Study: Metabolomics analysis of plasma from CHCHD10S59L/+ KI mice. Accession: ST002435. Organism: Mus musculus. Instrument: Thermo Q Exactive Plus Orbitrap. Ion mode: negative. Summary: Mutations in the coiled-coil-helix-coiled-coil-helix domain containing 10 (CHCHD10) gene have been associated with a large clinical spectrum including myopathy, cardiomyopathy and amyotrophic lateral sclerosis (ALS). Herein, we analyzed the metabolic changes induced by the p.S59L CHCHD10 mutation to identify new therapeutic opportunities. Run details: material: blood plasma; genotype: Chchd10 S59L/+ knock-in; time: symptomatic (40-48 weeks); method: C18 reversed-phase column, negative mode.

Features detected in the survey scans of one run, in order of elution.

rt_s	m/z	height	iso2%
407	118.926	2.7e5	-
407	314.209	4.2e5	-
408	304.106	1.8e5	-
408	118.926	2.8e5	-
409	118.926	2.7e5	-
411	127.039	4.1e5	-
413	118.926	2.8e5	-
414	244.119	7.0e5	-
414	226.108	2.2e5	-
414	175.097	2.9e5	-
415	279.102	2.8e5	-
416	251.114	2.6e5	-
416	117.918	2.6e5	-
416	315.097	2.3e5	-
417	146.938	2.0e5	-
417	189.076	1.8e5	-
417	118.926	2.8e5	-
419	146.960	3.4e5	-
419	143.070	2.7e5	25
420	118.926	3.0e5	-
420	113.925	4.2e5	-
420	226.070	7.2e5	-
420	206.046	3.4e5	-
421	121.028	3.4e5	-
421	118.926	2.8e5	-
422	109.028	4.8e5	-
423	246.992	3.8e5	-
423	144.923	8.5e5	-
424	99.925	8.0e5	-
424	162.055	4.3e5	-
424	118.926	2.9e5	-
424	157.050	1.9e5	-
425	231.135	1.8e5	-
426	308.009	9.5e5	-
426	277.977	8.6e5	25
426	368.979	5.4e5	-
426	340.984	5.0e5	-
426	348.922	5.0e5	56
426	314.026	4.4e5	-
426	340.890	3.6e5	41
426	338.893	3.5e5	-
426	317.969	3.1e5	-
426	262.012	3.0e5	-
426	238.007	2.7e5	-
426	375.997	2.4e5	-
426	132.044	1.9e5	-
426	357.110	9.1e5	-
427	148.039	3.4e5	-
427	306.979	3.3e5	-
427	179.047	3.1e5	-
427	313.915	2.4e5	-
427	311.918	2.0e5	-
427	263.029	2.0e5	-
427	447.079	1.9e5	-
427	236.010	9.4e5	-
427	315.913	1.8e5	-
427	355.000	5.0e5	-
427	322.974	4.2e5	-
427	61.987	3.3e5	-
427	157.862	3.2e5	-
427	296.951	2.4e5	-
427	290.065	2.3e5	-
427	358.951	1.9e5	-
427	327.167	2.7e5	-
428	220.065	1.9e5	-
428	99.925	7.8e5	-
429	234.077	3.9e5	-
430	308.099	2.5e5	-
430	101.023	2.9e5	-
430	261.008	8.4e5	-
431	243.171	1.9e5	-
432	118.926	2.8e5	-
435	226.108	1.8e5	-
435	244.119	5.3e5	-
435	118.926	2.7e5	-
436	252.088	5.1e5	-
437	314.173	4.6e5	-
437	273.146	1.9e5	-
438	201.076	4.0e5	-
438	111.080	2.6e5	-
438	203.092	3.1e5	-
438	363.026	3.1e5	-
438	302.056	2.0e5	-
438	272.024	2.0e5	-
438	308.073	1.7e5	-
439	180.033	9.9e5	6
440	118.926	3.0e5	-
440	132.867	3.5e5	-
442	217.017	5.7e5	-
442	118.926	2.9e5	-
443	199.058	2.0e5	-
443	131.070	8.3e5	-
445	118.926	2.8e5	-
447	118.926	2.8e5	-
447	132.867	3.3e5	-
447	61.987	3.4e5	-
448	146.960	3.8e5	-
448	332.126	3.3e5	-
448	118.926	2.8e5	-
449	252.979	4.1e5	-
